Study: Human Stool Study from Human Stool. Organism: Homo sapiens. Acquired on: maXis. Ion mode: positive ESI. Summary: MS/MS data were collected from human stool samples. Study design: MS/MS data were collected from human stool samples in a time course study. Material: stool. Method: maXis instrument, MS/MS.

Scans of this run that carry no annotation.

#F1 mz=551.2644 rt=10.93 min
| m/z | rel. int. |
|---|---|
| 355.212 | 9 |
| 377.221 | 11 |
| 377.246 | 7 |
| 378.234 | 8 |
| 394.176 | 9 |
| 412.357 | 8 |
| 451.250 | 11 |
| 495.289 | 15 |
| 508.249 | 8 |
| 522.262 | 7 |
| 523.268 | 43 |
| 524.280 | 11 |
| 525.281 | 8 |
| 551.266 | 100 |

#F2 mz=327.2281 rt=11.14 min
| m/z | rel. int. |
|---|---|
| 54.067 | 9 |
| 98.981 | 10 |
| 133.097 | 14 |
| 137.005 | 9 |
| 153.070 | 9 |
| 158.891 | 9 |
| 159.014 | 9 |
| 165.015 | 9 |
| 173.159 | 9 |
| 199.113 | 8 |
| 226.160 | 11 |
| 308.297 | 9 |
| 309.286 | 11 |
| 327.230 | 100 |

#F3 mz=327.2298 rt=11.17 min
| m/z | rel. int. |
|---|---|
| 102.032 | 13 |
| 121.107 | 10 |
| 153.065 | 10 |
| 155.105 | 12 |
| 172.127 | 12 |
| 184.117 | 11 |
| 185.059 | 11 |
| 188.117 | 10 |
| 204.176 | 10 |
| 220.032 | 12 |
| 307.192 | 10 |
| 321.845 | 14 |
| 325.203 | 14 |
| 327.229 | 100 |

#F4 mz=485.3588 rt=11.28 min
| m/z | rel. int. |
|---|---|
| 165.050 | 9 |
| 168.098 | 9 |
| 231.058 | 9 |
| 234.991 | 9 |
| 269.062 | 11 |
| 272.910 | 10 |
| 305.146 | 10 |
| 313.051 | 10 |
| 315.174 | 10 |
| 321.271 | 12 |
| 397.327 | 11 |
| 450.214 | 11 |
| 483.385 | 16 |
| 485.359 | 100 |

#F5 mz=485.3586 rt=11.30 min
| m/z | rel. int. |
|---|---|
| 55.909 | 13 |
| 107.085 | 12 |
| 108.089 | 14 |
| 110.072 | 12 |
| 111.115 | 14 |
| 147.005 | 13 |
| 173.028 | 13 |
| 187.152 | 12 |
| 248.214 | 13 |
| 348.893 | 14 |
| 360.774 | 12 |
| 369.208 | 12 |
| 483.344 | 13 |
| 485.358 | 100 |

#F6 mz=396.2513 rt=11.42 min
| m/z | rel. int. |
|---|---|
| 95.083 | 15 |
| 112.073 | 22 |
| 135.043 | 64 |
| 140.105 | 22 |
| 155.065 | 14 |
| 160.000 | 15 |
| 170.999 | 18 |
| 173.069 | 15 |
| 187.079 | 25 |
| 213.041 | 16 |
| 285.173 | 20 |
| 306.039 | 20 |
| 351.173 | 17 |
| 396.248 | 100 |

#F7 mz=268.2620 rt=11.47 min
| m/z | rel. int. |
|---|---|
| 107.083 | 7 |
| 109.097 | 7 |
| 115.966 | 7 |
| 129.066 | 7 |
| 141.076 | 7 |
| 142.079 | 7 |
| 153.125 | 9 |
| 156.138 | 12 |
| 169.098 | 8 |
| 171.115 | 7 |
| 174.897 | 8 |
| 243.209 | 8 |
| 245.026 | 7 |
| 268.263 | 100 |

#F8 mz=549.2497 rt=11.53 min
| m/z | rel. int. |
|---|---|
| 124.042 | 10 |
| 219.089 | 11 |
| 359.249 | 11 |
| 408.217 | 12 |
| 433.200 | 12 |
| 447.204 | 13 |
| 476.209 | 11 |
| 492.214 | 10 |
| 493.259 | 11 |
| 494.263 | 13 |
| 521.257 | 58 |
| 522.259 | 14 |
| 523.282 | 12 |
| 549.250 | 100 |

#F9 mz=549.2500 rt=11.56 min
| m/z | rel. int. |
|---|---|
| 193.098 | 12 |
| 261.062 | 16 |
| 393.737 | 11 |
| 449.230 | 11 |
| 449.238 | 11 |
| 461.198 | 20 |
| 493.275 | 23 |
| 521.253 | 45 |
| 522.256 | 21 |
| 523.275 | 16 |
| 524.277 | 14 |
| 531.216 | 11 |
| 547.489 | 13 |
| 549.248 | 100 |

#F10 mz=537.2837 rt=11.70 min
| m/z | rel. int. |
|---|---|
| 339.222 | 5 |
| 421.243 | 5 |
| 436.262 | 6 |
| 437.272 | 7 |
| 493.210 | 5 |
| 493.234 | 4 |
| 494.262 | 4 |
| 508.248 | 7 |
| 509.288 | 34 |
| 510.294 | 7 |
| 511.286 | 7 |
| 511.315 | 5 |
| 522.253 | 5 |
| 537.283 | 100 |

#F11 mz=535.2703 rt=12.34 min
| m/z | rel. int. |
|---|---|
| 447.216 | 1 |
| 447.255 | 1 |
| 448.248 | 1 |
| 461.223 | 1 |
| 462.235 | 2 |
| 463.279 | 2 |
| 464.283 | 2 |
| 476.254 | 3 |
| 477.260 | 3 |
| 506.220 | 1 |
| 507.270 | 3 |
| 508.273 | 2 |
| 520.251 | 1 |
| 535.270 | 100 |

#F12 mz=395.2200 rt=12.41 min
| m/z | rel. int. |
|---|---|
| 116.974 | 46 |
| 131.001 | 38 |
| 158.994 | 61 |
| 160.993 | 38 |
| 170.995 | 100 |
| 173.009 | 83 |
| 174.990 | 99 |
| 184.986 | 43 |
| 185.011 | 83 |
| 187.004 | 50 |
| 187.024 | 45 |
| 189.006 | 65 |
| 199.001 | 38 |
| 313.166 | 68 |

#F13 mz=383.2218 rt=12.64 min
| m/z | rel. int. |
|---|---|
| 125.093 | 14 |
| 135.118 | 18 |
| 139.105 | 26 |
| 142.015 | 13 |
| 176.987 | 31 |
| 181.158 | 12 |
| 212.053 | 12 |
| 248.238 | 12 |
| 283.275 | 12 |
| 299.155 | 15 |
| 304.311 | 12 |
| 321.314 | 14 |
| 338.342 | 30 |
| 383.219 | 100 |

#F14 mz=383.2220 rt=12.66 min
| m/z | rel. int. |
|---|---|
| 97.061 | 17 |
| 135.121 | 21 |
| 149.130 | 31 |
| 167.041 | 14 |
| 170.153 | 19 |
| 183.139 | 12 |
| 212.197 | 15 |
| 225.114 | 12 |
| 278.023 | 15 |
| 321.323 | 23 |
| 335.316 | 19 |
| 338.340 | 35 |
| 339.186 | 13 |
| 383.223 | 100 |

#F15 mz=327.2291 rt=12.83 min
| m/z | rel. int. |
|---|---|
| 98.964 | 10 |
| 172.104 | 11 |
| 202.866 | 17 |
| 210.882 | 20 |
| 215.886 | 12 |
| 217.882 | 13 |
| 228.894 | 17 |
| 235.891 | 12 |
| 238.884 | 16 |
| 245.875 | 13 |
| 251.910 | 12 |
| 271.218 | 10 |
| 325.213 | 22 |
| 327.228 | 100 |

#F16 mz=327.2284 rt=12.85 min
| m/z | rel. int. |
|---|---|
| 95.085 | 13 |
| 115.967 | 19 |
| 217.883 | 15 |
| 228.896 | 13 |
| 232.860 | 18 |
| 233.904 | 19 |
| 235.888 | 17 |
| 245.881 | 14 |
| 251.907 | 16 |
| 261.890 | 14 |
| 262.887 | 17 |
| 263.891 | 13 |
| 325.215 | 16 |
| 327.229 | 100 |

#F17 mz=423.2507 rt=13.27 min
| m/z | rel. int. |
|---|---|
| 131.000 | 47 |
| 156.976 | 47 |
| 158.994 | 41 |
| 167.036 | 36 |
| 170.993 | 61 |
| 173.007 | 63 |
| 174.991 | 72 |
| 181.054 | 35 |
| 184.984 | 63 |
| 185.009 | 46 |
| 189.006 | 100 |
| 199.027 | 37 |
| 341.199 | 51 |
| 359.212 | 71 |

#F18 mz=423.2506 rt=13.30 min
| m/z | rel. int. |
|---|---|
| 131.002 | 41 |
| 158.991 | 100 |
| 170.995 | 53 |
| 173.010 | 78 |
| 174.989 | 55 |
| 176.982 | 54 |
| 185.010 | 36 |
| 186.999 | 30 |
| 189.007 | 53 |
| 191.004 | 35 |
| 198.998 | 35 |
| 203.026 | 29 |
| 341.202 | 53 |
| 359.207 | 36 |

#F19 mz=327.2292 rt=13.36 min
| m/z | rel. int. |
|---|---|
| 186.191 | 7 |
| 199.888 | 7 |
| 217.884 | 11 |
| 220.872 | 12 |
| 228.893 | 11 |
| 233.897 | 7 |
| 238.877 | 7 |
| 253.931 | 8 |
| 256.259 | 12 |
| 258.893 | 7 |
| 261.893 | 13 |
| 271.277 | 7 |
| 285.279 | 10 |
| 327.228 | 100 |

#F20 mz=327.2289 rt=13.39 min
| m/z | rel. int. |
|---|---|
| 157.102 | 16 |
| 192.873 | 34 |
| 207.129 | 17 |
| 220.868 | 19 |
| 234.900 | 15 |
| 235.896 | 15 |
| 241.075 | 12 |
| 256.258 | 17 |
| 257.266 | 14 |
| 279.703 | 13 |
| 284.290 | 30 |
| 285.280 | 19 |
| 325.208 | 15 |
| 327.231 | 100 |

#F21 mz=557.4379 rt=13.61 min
| m/z | rel. int. |
|---|---|
| 133.092 | 5 |
| 158.969 | 6 |
| 164.117 | 6 |
| 185.186 | 5 |
| 198.121 | 5 |
| 313.284 | 6 |
| 426.211 | 5 |
| 447.137 | 6 |
| 463.311 | 5 |
| 496.156 | 6 |
| 513.293 | 5 |
| 555.378 | 5 |
| 555.408 | 6 |
| 557.438 | 100 |

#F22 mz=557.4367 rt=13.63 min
| m/z | rel. int. |
|---|---|
| 101.069 | 5 |
| 125.094 | 5 |
| 133.083 | 6 |
| 140.075 | 4 |
| 188.026 | 5 |
| 188.141 | 5 |
| 214.093 | 6 |
| 283.269 | 5 |
| 352.803 | 5 |
| 360.068 | 5 |
| 360.264 | 5 |
| 409.810 | 5 |
| 451.295 | 6 |
| 557.439 | 100 |

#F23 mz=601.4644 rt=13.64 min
| m/z | rel. int. |
|---|---|
| 157.077 | 9 |
| 194.074 | 7 |
| 217.196 | 8 |
| 267.109 | 11 |
| 277.225 | 7 |
| 337.022 | 9 |
| 351.259 | 10 |
| 351.315 | 8 |
| 353.292 | 8 |
| 365.790 | 8 |
| 397.030 | 8 |
| 531.168 | 8 |
| 556.064 | 9 |
| 601.460 | 100 |

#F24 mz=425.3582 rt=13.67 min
| m/z | rel. int. |
|---|---|
| 53.903 | 6 |
| 116.974 | 7 |
| 158.994 | 13 |
| 163.005 | 6 |
| 173.012 | 7 |
| 174.990 | 7 |
| 195.071 | 10 |
| 198.999 | 6 |
| 207.041 | 7 |
| 241.041 | 6 |
| 257.108 | 7 |
| 279.929 | 7 |
| 359.217 | 12 |
| 425.359 | 100 |

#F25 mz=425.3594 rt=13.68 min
| m/z | rel. int. |
|---|---|
| 55.961 | 4 |
| 160.992 | 3 |
| 165.084 | 4 |
| 173.006 | 5 |
| 174.987 | 9 |
| 185.010 | 4 |
| 188.035 | 4 |
| 195.069 | 4 |
| 201.021 | 4 |
| 203.021 | 4 |
| 253.077 | 5 |
| 287.108 | 5 |
| 300.132 | 4 |
| 425.359 | 100 |

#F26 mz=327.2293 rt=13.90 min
| m/z | rel. int. |
|---|---|
| 158.959 | 11 |
| 192.872 | 13 |
| 210.883 | 14 |
| 213.890 | 12 |
| 215.894 | 15 |
| 217.884 | 14 |
| 220.872 | 16 |
| 230.868 | 12 |
| 233.900 | 12 |
| 235.896 | 14 |
| 243.888 | 13 |
| 263.880 | 12 |
| 325.213 | 16 |
| 327.232 | 100 |

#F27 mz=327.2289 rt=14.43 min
| m/z | rel. int. |
|---|---|
| 116.971 | 15 |
| 133.065 | 10 |
| 145.109 | 12 |
| 149.974 | 12 |
| 187.223 | 12 |
| 210.887 | 20 |
| 215.895 | 19 |
| 230.862 | 16 |
| 233.908 | 11 |
| 235.892 | 10 |
| 243.879 | 11 |
| 261.900 | 11 |
| 325.211 | 19 |
| 327.231 | 100 |

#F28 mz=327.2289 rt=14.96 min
| m/z | rel. int. |
|---|---|
| 116.984 | 14 |
| 131.048 | 13 |
| 158.994 | 15 |
| 161.134 | 14 |
| 178.082 | 13 |
| 201.976 | 14 |
| 210.886 | 20 |
| 220.877 | 16 |
| 230.891 | 14 |
| 238.878 | 16 |
| 243.883 | 21 |
| 246.877 | 15 |
| 256.169 | 14 |
| 327.230 | 100 |

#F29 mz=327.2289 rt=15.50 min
| m/z | rel. int. |
|---|---|
| 117.960 | 20 |
| 128.064 | 18 |
| 215.888 | 38 |
| 217.006 | 18 |
| 220.863 | 25 |
| 233.894 | 20 |
| 235.895 | 23 |
| 238.887 | 19 |
| 243.890 | 23 |
| 251.917 | 32 |
| 261.893 | 18 |
| 325.218 | 26 |
| 325.379 | 23 |
| 327.229 | 100 |

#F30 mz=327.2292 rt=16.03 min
| m/z | rel. int. |
|---|---|
| 115.968 | 13 |
| 150.026 | 12 |
| 188.043 | 13 |
| 194.872 | 20 |
| 202.877 | 12 |
| 210.886 | 18 |
| 212.885 | 12 |
| 215.886 | 25 |
| 220.861 | 12 |
| 236.906 | 11 |
| 243.884 | 12 |
| 256.895 | 12 |
| 325.210 | 20 |
| 327.229 | 100 |

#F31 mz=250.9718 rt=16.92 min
| m/z | rel. int. |
|---|---|
| 97.994 | 12 |
| 113.965 | 11 |
| 115.959 | 100 |
| 116.965 | 10 |
| 117.959 | 15 |
| 133.968 | 41 |
| 134.973 | 8 |
| 149.993 | 9 |
| 151.982 | 19 |
| 165.001 | 13 |
| 201.861 | 16 |
| 219.867 | 20 |
| 224.924 | 13 |
| 237.883 | 10 |

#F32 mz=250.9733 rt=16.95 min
| m/z | rel. int. |
|---|---|
| 97.989 | 16 |
| 113.962 | 16 |
| 115.959 | 100 |
| 133.969 | 52 |
| 142.969 | 10 |
| 149.960 | 10 |
| 165.002 | 10 |
| 192.926 | 15 |
| 194.816 | 10 |
| 202.948 | 10 |
| 206.978 | 12 |
| 212.870 | 12 |
| 219.878 | 11 |
| 226.962 | 14 |
